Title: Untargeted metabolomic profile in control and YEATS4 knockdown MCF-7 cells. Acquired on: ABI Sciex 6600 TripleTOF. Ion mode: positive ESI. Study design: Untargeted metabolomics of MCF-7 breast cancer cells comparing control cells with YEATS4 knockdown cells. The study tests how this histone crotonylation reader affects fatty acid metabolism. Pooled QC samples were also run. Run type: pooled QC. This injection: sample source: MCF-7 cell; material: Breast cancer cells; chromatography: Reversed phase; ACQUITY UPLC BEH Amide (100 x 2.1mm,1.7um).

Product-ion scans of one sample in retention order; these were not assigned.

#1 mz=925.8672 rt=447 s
116.032; 37 | 136.081; 56 | 196.844; 37 | 226.130; 37 | 227.105; 19 | 244.138; 19 | 273.205; 19 | 327.976; 19 | 331.168; 19 | 354.177; 19 | 355.332; 19 | 362.194; 37 | 422.188; 19 | 428.833; 19 | 432.224; 19 | 456.178; 19 | 496.247; 19 | 507.759; 19 | 512.972; 19 | 711.363; 37 | 784.301; 100 | 888.431; 37

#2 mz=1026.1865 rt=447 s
226.132; 100 | 238.115; 50 | 310.070; 50 | 354.196; 50 | 422.258; 100 | 423.255; 50 | 432.245; 50 | 434.720; 50 | 457.202; 50 | 458.180; 50 | 487.253; 50 | 491.995; 50 | 493.592; 50 | 574.261; 50 | 588.800; 100 | 589.206; 50 | 614.288; 50 | 711.337; 100 | 746.907; 50 | 783.396; 100 | 888.465; 100 | 896.446; 100

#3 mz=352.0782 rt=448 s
46.069; 100 | 47.014; 50 | 70.068; 100 | 88.026; 50 | 119.138; 50 | 134.026; 50 | 140.062; 50 | 152.071; 100 | 170.031; 100 | 174.088; 50 | 186.029; 50 | 214.030; 50 | 214.155; 43 | 217.859; 43 | 218.037; 43 | 233.065; 100 | 236.089; 100 | 243.052; 100 | 280.828; 50 | 298.905; 50 | 316.042; 50 | 325.952; 50

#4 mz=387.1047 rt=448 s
70.067; 33 | 72.884; 33 | 84.081; 33 | 100.073; 33 | 119.015; 33 | 120.980; 33 | 122.081; 33 | 126.038; 33 | 147.063; 33 | 148.065; 33 | 152.055; 33 | 156.062; 33 | 164.091; 100 | 174.040; 33 | 175.046; 33 | 200.224; 33 | 224.019; 33 | 228.120; 33 | 236.141; 33 | 245.041; 33 | 246.058; 33 | 272.188; 33

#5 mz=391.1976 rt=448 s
45.027; 9 | 57.073; 9 | 65.042; 19 | 71.088; 9 | 84.083; 28 | 88.043; 9 | 97.014; 9 | 102.062; 9 | 113.062; 9 | 122.073; 19 | 129.106; 38 | 130.090; 28 | 145.064; 9 | 147.117; 38 | 149.026; 100 | 152.052; 9 | 153.073; 9 | 154.065; 19 | 165.101; 19 | 172.064; 9 | 181.075; 9 | 373.185; 28

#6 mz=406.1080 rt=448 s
58.067; 25 | 70.073; 25 | 76.025; 25 | 127.172; 25 | 129.108; 25 | 130.066; 25 | 147.082; 25 | 149.031; 25 | 156.046; 25 | 181.068; 50 | 184.087; 25 | 194.067; 25 | 223.065; 25 | 225.998; 25 | 267.058; 50 | 285.057; 50 | 287.139; 25 | 288.204; 21 | 307.684; 25 | 313.079; 25 | 331.070; 100 | 373.180; 25

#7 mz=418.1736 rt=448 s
44.050; 67 | 62.049; 33 | 70.065; 67 | 71.068; 33 | 86.094; 33 | 96.048; 33 | 108.044; 33 | 112.089; 33 | 120.089; 33 | 127.077; 33 | 129.070; 33 | 130.055; 33 | 169.061; 67 | 171.064; 33 | 172.110; 67 | 186.097; 33 | 188.067; 67 | 197.051; 33 | 200.821; 33 | 214.086; 67 | 289.167; 100 | 331.067; 67

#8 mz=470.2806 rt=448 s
70.066; 6 | 76.025; 6 | 84.085; 100 | 110.059; 6 | 128.072; 6 | 130.055; 6 | 142.038; 11 | 170.036; 9 | 179.054; 14 | 186.031; 6 | 208.069; 31 | 238.084; 45 | 243.058; 9 | 256.088; 33 | 269.060; 11 | 274.100; 9 | 289.059; 9 | 337.253; 9 | 386.120; 59 | 416.122; 11 | 434.139; 18 | 470.275; 80

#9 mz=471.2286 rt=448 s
70.071; 9 | 72.084; 100 | 84.081; 40 | 85.086; 18 | 97.033; 9 | 102.058; 9 | 147.076; 9 | 171.061; 9 | 199.116; 9 | 208.067; 26 | 209.067; 14 | 214.022; 9 | 220.072; 9 | 225.095; 23 | 226.081; 9 | 227.109; 14 | 237.090; 9 | 238.080; 14 | 256.090; 18 | 259.099; 14 | 372.246; 18 | 374.166; 23

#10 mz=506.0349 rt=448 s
86.101; 7 | 97.033; 7 | 136.064; 100 | 142.937; 7 | 147.085; 7 | 151.071; 7 | 152.064; 7 | 153.062; 22 | 160.210; 7 | 173.825; 7 | 195.114; 7 | 209.065; 7 | 223.080; 7 | 225.095; 14 | 242.071; 7 | 255.097; 7 | 256.981; 7 | 273.117; 7 | 408.035; 22 | 426.060; 14 | 471.297; 14 | 488.003; 14

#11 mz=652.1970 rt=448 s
133.066; 20 | 136.061; 20 | 142.162; 20 | 153.100; 20 | 171.075; 20 | 184.078; 40 | 209.061; 20 | 300.961; 20 | 305.005; 40 | 318.001; 20 | 346.041; 20 | 372.829; 20 | 392.042; 20 | 396.003; 20 | 417.284; 20 | 421.088; 20 | 428.047; 20 | 516.242; 40 | 572.110; 40 | 590.102; 100 | 591.171; 40 | 652.204; 40

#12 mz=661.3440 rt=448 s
68.035; 15 | 119.096; 15 | 123.058; 15 | 129.108; 29 | 216.103; 15 | 231.294; 15 | 258.100; 15 | 302.169; 15 | 333.154; 15 | 348.078; 29 | 386.198; 15 | 422.023; 15 | 428.052; 15 | 464.815; 15 | 465.985; 15 | 475.924; 15 | 496.280; 29 | 501.217; 15 | 510.510; 15 | 514.280; 15 | 590.109; 29 | 661.342; 100

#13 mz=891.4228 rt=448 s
47.034; 25 | 179.837; 25 | 308.836; 25 | 504.233; 25 | 563.840; 25 | 602.287; 25 | 604.040; 25 | 604.393; 25 | 647.418; 25 | 648.309; 25 | 656.292; 25 | 661.313; 25 | 661.840; 25 | 750.081; 50 | 750.320; 25 | 750.628; 25 | 758.720; 25 | 768.807; 25 | 775.031; 25 | 778.952; 25 | 793.920; 25 | 891.410; 100

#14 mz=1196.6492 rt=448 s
48.062; 50 | 93.107; 50 | 218.931; 50 | 221.220; 50 | 227.938; 50 | 358.195; 50 | 371.905; 50 | 388.754; 50 | 399.211; 50 | 480.263; 50 | 556.546; 50 | 577.288; 50 | 587.701; 50 | 629.289; 50 | 790.830; 50 | 891.435; 100 | 899.400; 50 | 938.055; 50 | 941.804; 50 | 979.132; 50 | 984.434; 50 | 1007.912; 50

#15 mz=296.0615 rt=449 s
46.067; 100 | 57.072; 33 | 130.924; 33 | 136.064; 33 | 136.935; 67 | 143.047; 33 | 149.031; 67 | 152.073; 33 | 155.014; 33 | 164.984; 33 | 188.179; 29 | 189.162; 29 | 193.088; 33 | 194.050; 33 | 196.972; 33 | 197.794; 29 | 223.996; 33 | 234.178; 33 | 234.977; 33 | 260.087; 33 | 278.197; 33 | 282.264; 33

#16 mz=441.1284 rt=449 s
76.022; 26 | 81.029; 13 | 120.073; 13 | 122.072; 26 | 130.059; 13 | 134.013; 13 | 136.048; 13 | 144.015; 26 | 147.082; 39 | 155.021; 13 | 157.063; 13 | 162.032; 13 | 170.033; 26 | 175.123; 13 | 179.056; 39 | 225.100; 52 | 231.053; 39 | 273.122; 52 | 286.093; 26 | 291.135; 39 | 343.073; 39 | 361.090; 100

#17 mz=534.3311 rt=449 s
70.069; 67 | 103.079; 33 | 116.076; 33 | 145.017; 67 | 148.844; 33 | 175.103; 33 | 179.052; 33 | 184.076; 100 | 185.101; 33 | 187.090; 33 | 195.079; 33 | 197.989; 33 | 215.076; 33 | 218.225; 33 | 225.096; 67 | 228.811; 33 | 248.266; 33 | 258.060; 67 | 273.120; 33 | 275.888; 33 | 312.058; 33 | 361.085; 67

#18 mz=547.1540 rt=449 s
104.107; 4 | 106.117; 4 | 115.925; 4 | 127.087; 4 | 129.108; 4 | 141.097; 4 | 142.065; 4 | 169.093; 4 | 184.078; 100 | 199.860; 4 | 208.004; 4 | 213.094; 4 | 223.076; 4 | 226.172; 8 | 258.073; 4 | 272.217; 4 | 297.205; 4 | 298.922; 4 | 304.211; 4 | 315.202; 4 | 323.196; 8 | 449.027; 8

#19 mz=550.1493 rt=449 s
130.049; 6 | 136.045; 6 | 140.022; 4 | 160.011; 4 | 177.040; 100 | 186.087; 4 | 193.059; 8 | 211.082; 8 | 231.051; 74 | 235.041; 6 | 243.050; 25 | 245.072; 20 | 265.035; 6 | 271.031; 10 | 275.020; 26 | 288.074; 6 | 306.084; 14 | 318.072; 17 | 421.095; 87 | 475.107; 36 | 487.110; 6 | 550.147; 18

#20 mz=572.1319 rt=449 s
104.054; 10 | 120.042; 10 | 136.073; 10 | 149.030; 10 | 170.041; 10 | 177.048; 20 | 184.086; 20 | 185.867; 10 | 202.862; 10 | 211.080; 10 | 212.987; 10 | 231.045; 30 | 235.029; 10 | 243.059; 20 | 245.037; 10 | 275.030; 20 | 346.107; 20 | 375.925; 20 | 421.098; 50 | 443.088; 20 | 475.110; 30 | 572.131; 100

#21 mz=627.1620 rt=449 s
70.065; 67 | 107.879; 33 | 177.035; 33 | 184.074; 33 | 257.115; 33 | 261.042; 33 | 268.147; 33 | 354.130; 33 | 355.075; 33 | 390.953; 33 | 406.042; 33 | 421.083; 33 | 421.430; 33 | 426.409; 33 | 430.963; 33 | 436.122; 33 | 472.034; 33 | 490.136; 33 | 498.152; 67 | 528.962; 33 | 529.072; 33 | 550.147; 100

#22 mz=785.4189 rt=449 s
62.044; 25 | 90.071; 25 | 136.043; 25 | 189.096; 25 | 256.135; 25 | 268.837; 25 | 278.162; 25 | 280.181; 25 | 287.245; 25 | 332.112; 25 | 356.024; 25 | 467.124; 25 | 474.287; 25 | 494.180; 25 | 503.168; 25 | 506.964; 25 | 509.125; 25 | 520.412; 25 | 521.638; 25 | 545.299; 25 | 762.361; 50 | 785.427; 100

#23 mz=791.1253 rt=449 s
40.915; 33 | 62.955; 33 | 104.054; 33 | 146.997; 33 | 152.054; 33 | 184.084; 33 | 243.206; 33 | 245.795; 33 | 254.797; 33 | 289.258; 33 | 318.085; 33 | 329.076; 33 | 364.082; 100 | 366.198; 33 | 387.177; 67 | 416.278; 33 | 428.048; 100 | 588.111; 67 | 650.097; 100 | 785.447; 67 | 785.711; 67 | 791.133; 67

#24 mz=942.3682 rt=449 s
72.897; 8 | 97.069; 8 | 116.850; 8 | 275.935; 8 | 364.079; 8 | 393.190; 8 | 540.744; 8 | 546.928; 8 | 590.356; 8 | 599.997; 8 | 635.269; 8 | 643.806; 8 | 670.617; 8 | 715.418; 8 | 723.163; 8 | 743.014; 8 | 771.867; 8 | 785.868; 8 | 790.959; 15 | 801.965; 8 | 803.311; 8 | 942.363; 100

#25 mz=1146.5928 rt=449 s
98.862; 20 | 167.134; 10 | 168.961; 10 | 175.136; 10 | 180.073; 10 | 193.166; 20 | 197.136; 10 | 292.151; 10 | 360.175; 10 | 473.974; 10 | 489.956; 20 | 516.326; 10 | 517.994; 10 | 573.460; 10 | 580.634; 10 | 600.245; 10 | 602.789; 10 | 886.305; 20 | 942.358; 30 | 942.539; 20 | 999.824; 20 | 1146.605; 100

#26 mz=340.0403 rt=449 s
56.051; 6 | 71.078; 6 | 81.033; 6 | 86.102; 29 | 87.100; 6 | 98.988; 12 | 109.031; 12 | 112.032; 6 | 113.042; 6 | 119.153; 6 | 125.007; 6 | 130.057; 6 | 131.049; 18 | 178.953; 12 | 184.082; 18 | 185.086; 29 | 218.927; 18 | 236.933; 18 | 256.104; 12 | 262.953; 100 | 280.967; 23 | 322.032; 29

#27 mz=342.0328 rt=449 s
56.048; 3 | 60.083; 3 | 69.034; 3 | 70.067; 3 | 71.073; 3 | 85.043; 3 | 86.101; 15 | 95.088; 3 | 97.032; 100 | 101.075; 3 | 104.114; 6 | 113.041; 6 | 131.054; 6 | 136.069; 3 | 139.038; 3 | 146.987; 3 | 184.078; 6 | 184.975; 9 | 244.053; 32 | 262.953; 9 | 264.953; 12 | 324.023; 6

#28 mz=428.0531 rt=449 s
136.066; 100 | 348.081; 10

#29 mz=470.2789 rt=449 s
81.034; 6 | 84.082; 100 | 97.030; 12 | 110.063; 6 | 127.050; 6 | 136.064; 98 | 162.021; 6 | 179.050; 6 | 208.069; 24 | 226.079; 6 | 238.081; 15 | 243.053; 6 | 245.072; 6 | 256.086; 9 | 274.112; 6 | 291.080; 6 | 323.087; 6 | 330.071; 6 | 348.092; 12 | 386.121; 17 | 452.147; 9 | 470.279; 67

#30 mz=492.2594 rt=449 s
66.049; 8 | 84.085; 8 | 138.057; 4 | 157.070; 4 | 175.119; 8 | 184.082; 12 | 204.099; 4 | 204.786; 4 | 208.059; 4 | 230.129; 4 | 238.087; 4 | 239.129; 4 | 255.109; 4 | 256.084; 4 | 271.144; 4 | 272.147; 16 | 274.103; 4 | 289.184; 4 | 372.226; 12 | 470.286; 16 | 475.233; 8 | 492.257; 100

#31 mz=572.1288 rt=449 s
85.085; 18 | 86.079; 18 | 96.959; 18 | 115.054; 18 | 116.073; 18 | 129.102; 18 | 184.088; 37 | 201.220; 18 | 225.075; 18 | 272.147; 18 | 295.098; 18 | 296.084; 18 | 305.155; 18 | 330.079; 18 | 375.933; 18 | 404.396; 18 | 443.100; 18 | 457.167; 18 | 492.267; 55 | 528.161; 18 | 544.741; 18 | 572.121; 100

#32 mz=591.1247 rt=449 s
47.006; 12 | 50.903; 12 | 104.110; 12 | 132.859; 12 | 184.078; 100 | 200.945; 12 | 206.059; 12 | 244.050; 64 | 250.099; 36 | 298.116; 12 | 314.982; 12 | 342.040; 24 | 416.052; 12 | 445.051; 12 | 450.037; 47 | 456.059; 24 | 474.933; 12 | 475.141; 12 | 493.050; 12 | 532.008; 12 | 573.130; 24 | 591.118; 90

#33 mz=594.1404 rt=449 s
76.019; 9 | 133.091; 9 | 136.041; 9 | 170.031; 9 | 177.038; 100 | 193.067; 19 | 206.057; 9 | 211.078; 19 | 215.052; 9 | 231.051; 54 | 235.033; 19 | 243.057; 47 | 245.070; 37 | 260.078; 9 | 271.036; 19 | 275.030; 19 | 306.084; 28 | 346.071; 19 | 421.098; 92 | 475.119; 37 | 519.098; 19 | 550.154; 28

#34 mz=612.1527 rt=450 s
177.038; 55 | 211.074; 4 | 231.053; 19 | 235.029; 6 | 243.053; 26 | 245.070; 8 | 271.031; 5 | 275.025; 12 | 306.087; 16 | 318.072; 9 | 346.063; 5 | 421.104; 100 | 475.113; 32 | 550.147; 34

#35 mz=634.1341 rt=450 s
177.038; 23 | 184.074; 3 | 211.078; 3 | 231.051; 4 | 243.055; 12 | 245.066; 4 | 275.027; 3 | 296.096; 3 | 306.089; 6 | 318.077; 3 | 330.079; 4 | 421.098; 38 | 443.091; 24 | 475.113; 12 | 550.164; 10 | 554.120; 3 | 555.099; 4 | 572.131; 100 | 634.126; 4

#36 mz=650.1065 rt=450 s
49.964; 4 | 72.086; 9 | 120.946; 4 | 263.717; 4 | 297.207; 4 | 330.082; 4 | 334.087; 4 | 344.029; 9 | 346.042; 9 | 423.073; 4 | 428.036; 9 | 443.091; 13 | 459.050; 18 | 504.401; 4 | 509.011; 4 | 528.116; 4 | 544.095; 4 | 554.113; 4 | 572.121; 62 | 588.118; 100 | 632.089; 9 | 650.115; 9

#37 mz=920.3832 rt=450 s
200.099; 7 | 204.101; 14 | 228.225; 7 | 248.136; 52 | 308.109; 14 | 313.836; 14 | 329.097; 7 | 350.193; 7 | 355.186; 7 | 366.150; 7 | 433.210; 14 | 451.218; 100 | 460.213; 14 | 583.553; 7 | 588.108; 27 | 607.203; 7 | 613.278; 37 | 650.040; 7 | 658.401; 7 | 660.516; 7 | 673.269; 45 | 920.378; 34

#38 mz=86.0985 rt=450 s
41.041; 100 | 41.953; 43 | 44.055; 43 | 46.066; 43 | 49.994; 43 | 52.995; 43 | 53.995; 43 | 56.051; 100 | 56.980; 43 | 69.919; 43 | 70.069; 50 | 71.078; 100 | 76.081; 43 | 77.972; 43 | 81.929; 43 | 83.057; 43 | 86.101; 50

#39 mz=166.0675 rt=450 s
41.038; 20 | 44.012; 17 | 56.051; 20 | 58.068; 20 | 59.073; 20 | 65.039; 20 | 71.074; 60 | 74.060; 20 | 77.040; 20 | 78.985; 20 | 84.003; 40 | 86.100; 100 | 93.038; 20 | 95.056; 20 | 96.060; 20 | 102.007; 20 | 103.056; 60 | 112.006; 60 | 120.085; 80 | 121.091; 60 | 122.052; 20 | 138.060; 20

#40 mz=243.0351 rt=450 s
40.002; 13 | 43.018; 27 | 46.962; 13 | 58.072; 13 | 61.027; 13 | 62.965; 13 | 69.034; 13 | 73.027; 13 | 84.045; 13 | 85.030; 27 | 92.876; 13 | 93.033; 27 | 98.988; 100 | 100.978; 13 | 109.032; 27 | 111.009; 27 | 112.006; 13 | 125.004; 27 | 128.069; 27 | 134.049; 13 | 140.019; 27 | 184.084; 27

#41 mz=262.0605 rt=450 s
60.082; 4 | 71.074; 8 | 86.100; 38 | 158.957; 8 | 166.963; 4 | 184.975; 100 | 202.984; 8 | 262.058; 3

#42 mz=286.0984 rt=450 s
60.084; 5 | 71.073; 6 | 86.100; 52 | 104.113; 8 | 158.957; 12 | 166.074; 3 | 166.963; 5 | 176.971; 3 | 184.082; 3 | 184.975; 100 | 202.984; 10 | 206.138; 3 | 209.009; 45 | 227.023; 8 | 244.053; 6 | 262.067; 3 | 268.082; 5 | 286.100; 8

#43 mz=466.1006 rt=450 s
83.885; 7 | 86.105; 14 | 113.056; 7 | 134.990; 7 | 136.071; 7 | 146.990; 14 | 154.036; 14 | 155.020; 21 | 162.028; 14 | 179.049; 7 | 184.078; 7 | 184.966; 7 | 194.113; 7 | 198.019; 7 | 206.059; 100 | 214.957; 14 | 216.042; 21 | 234.049; 14 | 250.108; 14 | 319.076; 14 | 337.092; 14 | 391.083; 14

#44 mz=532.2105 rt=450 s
106.053; 20 | 136.066; 3 | 143.020; 4 | 184.080; 100 | 185.082; 40 | 268.119; 5

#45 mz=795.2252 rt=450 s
184.078; 100

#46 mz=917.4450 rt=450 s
179.990; 4 | 184.080; 11 | 282.340; 4 | 370.433; 4 | 406.884; 4 | 469.110; 4 | 479.055; 4 | 484.682; 4 | 484.806; 4 | 496.820; 4 | 595.119; 4 | 602.282; 4 | 603.970; 4 | 618.273; 4 | 624.024; 4 | 627.849; 4 | 637.712; 4 | 642.103; 4 | 671.334; 7 | 770.392; 11 | 890.473; 7 | 917.456; 100

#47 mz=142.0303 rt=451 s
44.051; 100

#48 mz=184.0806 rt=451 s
45.035; 12 | 60.082; 10 | 71.076; 26 | 86.100; 99 | 98.988; 46 | 104.110; 5 | 125.004; 100

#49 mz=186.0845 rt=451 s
45.034; 6 | 56.052; 3 | 60.082; 11 | 71.074; 30 | 80.975; 4 | 86.100; 100 | 98.987; 57 | 100.991; 11 | 104.109; 8 | 125.004; 100 | 126.007; 3 | 127.006; 19 | 166.067; 5 | 184.082; 4

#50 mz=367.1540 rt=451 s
86.098; 7 | 104.110; 17 | 184.080; 100

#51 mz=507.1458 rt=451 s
86.101; 4 | 104.110; 14 | 125.007; 3 | 184.080; 100

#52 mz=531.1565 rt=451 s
184.082; 100

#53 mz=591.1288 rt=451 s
86.103; 4 | 104.109; 4 | 184.080; 100 | 206.063; 4 | 244.048; 29 | 250.099; 15 | 296.965; 7 | 342.041; 7 | 416.066; 4 | 438.055; 4 | 450.043; 11 | 451.030; 4 | 452.016; 4 | 456.074; 9 | 475.138; 4 | 532.050; 4 | 573.130; 9

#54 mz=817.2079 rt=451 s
175.088; 7 | 184.078; 100 | 206.067; 14 | 217.047; 7 | 222.805; 7 | 256.154; 7 | 259.113; 7 | 264.000; 7 | 267.804; 7 | 276.792; 7 | 282.978; 7 | 292.790; 7 | 327.849; 7 | 367.148; 21 | 450.046; 14 | 458.746; 7 | 464.107; 7 | 469.104; 14 | 530.136; 14 | 755.208; 41 | 799.214; 21 | 817.208; 58

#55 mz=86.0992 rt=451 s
41.028; 10 | 42.037; 23 | 42.917; 12 | 43.025; 12 | 44.014; 12 | 45.036; 12 | 46.016; 10 | 47.044; 10 | 47.992; 10 | 51.960; 10 | 56.051; 100 | 57.033; 10 | 57.997; 10 | 58.946; 10 | 59.073; 12 | 61.931; 10 | 66.903; 10 | 67.072; 10 | 68.048; 10 | 70.065; 10 | 71.077; 35 | 86.102; 12

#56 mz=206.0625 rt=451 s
56.051; 5 | 71.077; 28 | 86.098; 100 | 104.108; 4 | 111.004; 4 | 124.028; 4 | 146.985; 24 | 150.074; 4

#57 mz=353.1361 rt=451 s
86.098; 9 | 125.004; 5 | 184.080; 100

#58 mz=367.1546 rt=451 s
86.098; 5 | 104.110; 17 | 184.080; 100

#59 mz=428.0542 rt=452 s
136.066; 100 | 184.080; 10 | 348.083; 10

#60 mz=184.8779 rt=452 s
45.034; 8 | 46.038; 4 | 60.082; 5 | 61.086; 8 | 71.074; 7 | 72.079; 20 | 80.975; 3 | 87.102; 100 | 98.986; 56 | 105.113; 6 | 125.004; 58 | 126.008; 34 | 167.072; 4
